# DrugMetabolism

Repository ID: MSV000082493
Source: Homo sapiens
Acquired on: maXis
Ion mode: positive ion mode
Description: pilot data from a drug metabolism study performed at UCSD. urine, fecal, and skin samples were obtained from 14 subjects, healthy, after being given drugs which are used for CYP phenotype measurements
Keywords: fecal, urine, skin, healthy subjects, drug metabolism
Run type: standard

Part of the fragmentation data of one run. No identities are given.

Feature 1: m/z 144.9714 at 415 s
strong (>30%): 121.962
medium (5-30%): 123.961 131.959

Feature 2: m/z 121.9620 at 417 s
strong (>30%): 121.962
weak (<5%): 79.049 116.974

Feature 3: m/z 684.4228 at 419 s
strong (>30%): 513.256 569.317 625.388 626.381
medium (5-30%): 172.985 189.102 237.109 283.169 401.126 402.157 457.207 458.193 458.274 514.254 570.323 571.316 590.603 626.445 627.380 647.352 663.441 681.578

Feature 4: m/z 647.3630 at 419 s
strong (>30%): 647.368
medium (5-30%): 115.071 167.052 168.977 173.009 179.066 251.025 273.129 307.144 337.106 339.238 341.231 346.274 382.352 397.183 420.921 426.187 579.487 586.984 592.546 636.454 645.479

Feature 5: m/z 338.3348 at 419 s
strong (>30%): 93.067 95.086 97.098 111.040 111.079 111.119 125.125 128.104 139.110 165.159 171.151 180.172 187.088 209.210 223.087 269.136 277.207 296.339 320.153 321.314 322.312 336.128

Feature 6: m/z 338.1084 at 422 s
strong (>30%): 85.097 112.114 121.096 133.973 142.007 153.128 163.913 170.148 174.082 177.161 179.178 191.180 205.199 233.900 239.115 268.261 276.177 277.210 287.277 319.219 321.306 336.280

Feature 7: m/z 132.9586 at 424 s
strong (>30%): 121.963 123.960
medium (5-30%): 86.090 110.912 112.014 116.966
weak (<5%): 87.091 109.006

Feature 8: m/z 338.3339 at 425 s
strong (>30%): 83.080 125.089 153.126 165.158 167.152 209.058 230.147 254.256 303.306 321.313 336.125
medium (5-30%): 100.072 121.098 125.132 128.103 142.119 169.085 198.181 201.156 209.206 235.191 240.217

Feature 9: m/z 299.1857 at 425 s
strong (>30%): 299.185
medium (5-30%): 89.053 115.969 123.080 151.091 239.141 253.033 253.171 281.168 283.180
weak (<5%): 85.059 111.115 143.991 164.986 177.112 223.129 224.964 239.115 240.146 254.244 257.188 283.103

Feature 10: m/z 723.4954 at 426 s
strong (>30%): 607.389 663.455 664.458
medium (5-30%): 383.142 439.205 495.267 496.279 551.328 552.329 608.401 609.392 665.466 685.435 686.436

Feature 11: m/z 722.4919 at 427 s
strong (>30%): 551.329 607.392 663.454 664.456
medium (5-30%): 383.140 439.201 495.266 496.271 552.331 608.396 665.460 685.439
weak (<5%): 327.083 609.397 686.438

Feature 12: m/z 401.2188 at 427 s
strong (>30%): 352.681 353.178 353.678
medium (5-30%): 115.956 117.956 133.972 137.059 147.119 154.964 278.084 287.952 322.107 347.972 353.225 354.174 354.670 357.992 359.923 366.995 378.005 399.254 399.303

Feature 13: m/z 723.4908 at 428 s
strong (>30%): 551.330 607.392 663.455 664.459
medium (5-30%): 439.206 495.267 496.270 552.332 608.395 665.463 685.437 686.438
weak (<5%): 383.142 609.398

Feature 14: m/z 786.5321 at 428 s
strong (>30%): 124.083 607.389 663.453 664.459
medium (5-30%): 123.086 125.079 439.202 495.263 551.328 552.347 553.332 608.393 665.463 786.526
weak (<5%): 609.390 666.455 752.609

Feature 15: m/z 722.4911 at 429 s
strong (>30%): 607.392 663.454 664.457
medium (5-30%): 439.203 495.267 496.270 551.329 552.332 608.394 665.460 685.437
weak (<5%): 383.141 609.399

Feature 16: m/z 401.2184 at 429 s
strong (>30%): 352.680 353.181 353.680
medium (5-30%): 115.958 278.081 344.667 354.178 354.676 360.187 388.712 389.214 389.713 390.707
weak (<5%): 161.130 165.050 199.056 262.048 271.110 317.165 344.990 361.182 373.195

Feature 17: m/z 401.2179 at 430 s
strong (>30%): 352.679 353.181 353.679
medium (5-30%): 147.115 278.082 354.178 354.676 389.212 389.713 390.215
weak (<5%): 111.079 243.948 262.048 280.075 318.990 330.971 346.165 360.183 360.688 377.004 388.708 399.309

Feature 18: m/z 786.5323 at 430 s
strong (>30%): 124.083 607.394 663.452 664.453
medium (5-30%): 123.090 125.082 126.084 439.204 495.263 551.324 552.332 608.394 665.473 786.529
weak (<5%): 383.140 609.403

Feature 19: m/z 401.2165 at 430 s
strong (>30%): 352.679 353.179 353.679
medium (5-30%): 354.179 360.190 367.993 378.011 387.012 389.210 389.712 390.209 390.706 401.221
weak (<5%): 133.970 199.066 299.165 346.159 348.002 360.691 361.692 379.005 397.723

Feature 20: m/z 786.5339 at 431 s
strong (>30%): 124.084 607.393 663.458 664.456
medium (5-30%): 123.090 125.069 495.267 551.331 552.324 608.393 665.459 786.535
weak (<5%): 126.062 383.154 439.207 496.269 609.389 663.520

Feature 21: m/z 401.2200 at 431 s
strong (>30%): 352.678 353.677
medium (5-30%): 89.058 115.959 133.972 199.068 278.085 347.995 353.182 354.181 357.982 360.706 367.997 368.998 377.001 378.006 378.999 387.010 388.710 389.705 390.702 399.312

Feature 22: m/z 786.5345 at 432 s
strong (>30%): 124.084 607.395 663.453 664.452
medium (5-30%): 123.089 125.072 496.275 551.332 552.336 608.398 664.393 665.454 723.421 743.921
weak (<5%): 125.106 186.064 300.268 307.031 439.206 495.265 610.425 685.603

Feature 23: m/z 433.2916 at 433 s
strong (>30%): 433.297
medium (5-30%): 117.949 180.975 197.011 197.077 198.017 198.992 213.003 215.015 215.983 229.001 231.011 247.004 263.991 281.108 285.051 341.012 394.137 407.264 431.036 431.263 431.419

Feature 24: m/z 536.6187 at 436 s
strong (>30%): 282.279 489.805 536.614
medium (5-30%): 281.298 283.290 299.307 308.809 363.793 379.805 381.797 426.799 453.780 471.797 487.815 490.808 507.827
weak (<5%): 284.337 285.342 289.284 343.819 382.803 507.797

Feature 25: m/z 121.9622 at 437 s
strong (>30%): 121.963
weak (<5%): 113.042

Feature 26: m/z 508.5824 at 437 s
strong (>30%): 508.581
medium (5-30%): 485.814
weak (<5%): 99.075 148.036 151.039 173.083 179.063 195.209 256.982 285.819 334.749 342.999 351.215 361.977 379.801 382.187 383.808 389.212 404.791 461.303 485.850 489.343

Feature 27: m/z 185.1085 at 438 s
strong (>30%): 114.953 115.965 133.972 143.957 161.968
medium (5-30%): 92.941 104.943 116.946 116.969 117.975 125.057 125.974 129.979 132.962 134.958 135.968 148.958 163.038 163.986 179.952 179.982 180.979

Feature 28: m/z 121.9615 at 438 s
strong (>30%): 121.962
weak (<5%): 103.957

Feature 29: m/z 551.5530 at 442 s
strong (>30%): 193.153 282.276 296.296 296.329 310.306 311.323 322.134 551.554
medium (5-30%): 81.065 115.959 123.109 137.056 153.146 205.148 296.814 298.338 298.355 326.822 363.183 489.813 531.138 548.076

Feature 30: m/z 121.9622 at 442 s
strong (>30%): 121.963
medium (5-30%): 122.068 122.093

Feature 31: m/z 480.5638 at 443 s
strong (>30%): 109.086 111.111 119.950 123.032 137.052 146.052 162.122 165.063 173.078 191.064 192.107 197.081 222.196 223.053 225.034 226.216 275.030 335.184 410.232 434.332 440.146 469.262

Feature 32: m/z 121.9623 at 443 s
strong (>30%): 121.964
weak (<5%): 92.900

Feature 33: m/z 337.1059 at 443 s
strong (>30%): 337.105
medium (5-30%): 83.073 104.073 132.991 135.117 151.946 162.902 187.064 209.072 219.874 265.109 266.186 277.132 277.185 291.986 312.104 316.229 321.310 335.152 335.206

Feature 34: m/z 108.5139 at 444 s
strong (>30%): 90.897 97.509 108.512

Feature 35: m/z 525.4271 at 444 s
strong (>30%): 507.417 508.418 509.418 525.425
medium (5-30%): 115.105 139.014 169.015 171.009 172.959 179.001 197.058 269.284 271.130 273.139 353.165 410.382 441.793 509.338 522.590 523.526 523.552 523.607

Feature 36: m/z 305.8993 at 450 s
strong (>30%): 282.883
medium (5-30%): 167.988 190.871 197.891 208.878 215.900 220.882 224.896 226.893 236.883 238.895 246.867 253.880 254.887 258.887 264.871 276.888 280.888 281.882 283.884 284.884
weak (<5%): 218.867

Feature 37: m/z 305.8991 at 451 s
strong (>30%): 226.892 253.878 264.870 282.882
medium (5-30%): 179.872 180.885 190.872 202.870 206.859 208.883 208.907 213.883 215.902 222.858 237.872 246.861 254.886 258.884 276.893 280.874 281.873 283.880

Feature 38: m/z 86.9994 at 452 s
strong (>30%): 86.999
medium (5-30%): 77.990 85.003

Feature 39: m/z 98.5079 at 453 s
strong (>30%): 87.000 96.005
medium (5-30%): 97.006
weak (<5%): 77.995 87.044 88.002 88.060 88.947 90.947 93.936 94.001

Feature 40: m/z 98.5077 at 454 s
strong (>30%): 86.999 96.004
medium (5-30%): 88.000 90.944 95.009 97.006
weak (<5%): 77.990 86.004 88.997 94.005

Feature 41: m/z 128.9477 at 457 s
strong (>30%): 128.948
medium (5-30%): 86.014 103.937 115.937 118.943 119.961 120.967 123.953 125.957 126.037
weak (<5%): 119.944

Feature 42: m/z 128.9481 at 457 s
strong (>30%): 128.949
medium (5-30%): 104.003 104.945 120.020
weak (<5%): 77.927 78.991 88.962 119.936 120.960 125.001
